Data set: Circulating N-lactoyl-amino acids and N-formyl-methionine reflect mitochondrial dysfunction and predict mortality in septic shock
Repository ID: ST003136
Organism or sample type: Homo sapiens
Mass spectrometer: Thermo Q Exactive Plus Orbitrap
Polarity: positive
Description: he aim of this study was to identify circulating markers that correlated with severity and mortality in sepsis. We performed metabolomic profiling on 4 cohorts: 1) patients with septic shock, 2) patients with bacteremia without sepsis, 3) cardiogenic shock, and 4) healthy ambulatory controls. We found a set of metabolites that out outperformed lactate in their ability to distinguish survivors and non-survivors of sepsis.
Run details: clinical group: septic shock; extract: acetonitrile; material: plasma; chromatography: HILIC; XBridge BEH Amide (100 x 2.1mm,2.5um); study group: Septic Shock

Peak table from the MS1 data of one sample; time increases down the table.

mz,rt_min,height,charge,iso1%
81.045,6.83,8.6e4,-,-
997.136,6.83,8.2e4,-,-
731.729,6.83,7.7e4,2,76
337.062,6.85,8.0e5,1,12
375.008,6.85,4.7e5,1,11
110.071,6.85,3.2e5,-,-
171.096,6.85,2.6e5,-,-
629.152,6.85,1.8e5,1,26
264.119,6.85,1.7e5,-,-
451.203,6.85,1.4e5,-,-
132.077,6.85,1.4e5,-,-
396.990,6.85,1.4e5,-,-
407.214,6.85,1.1e5,-,-
403.084,6.85,8.6e4,-,-
346.020,6.85,8.0e4,-,-
277.103,6.85,7.4e4,-,-
268.102,6.85,7.1e4,-,-
188.176,6.85,6.5e4,-,-
131.053,6.85,6.4e4,-,-
284.080,6.85,5.9e4,-,-
959.188,6.85,5.7e4,-,-
147.076,6.87,1.1e6,1,6
129.066,6.87,1.0e6,1,5
323.181,6.87,5.3e5,1,15
473.149,6.87,2.3e5,-,-
282.058,6.87,1.7e5,-,-
135.096,6.87,1.4e5,-,-
329.201,6.87,1.3e5,-,-
215.016,6.87,1.3e5,-,-
73.076,6.87,1.2e5,-,-
367.207,6.87,1.1e5,-,-
451.166,6.87,1.1e5,-,-
145.061,6.87,9.8e4,-,-
71.060,6.87,9.7e4,-,-
132.085,6.87,9.1e4,-,-
689.081,6.87,9.0e4,-,-
176.103,6.87,8.9e4,-,-
651.134,6.87,6.8e4,-,-
148.097,6.87,6.8e4,-,-
343.217,6.87,6.1e4,-,-
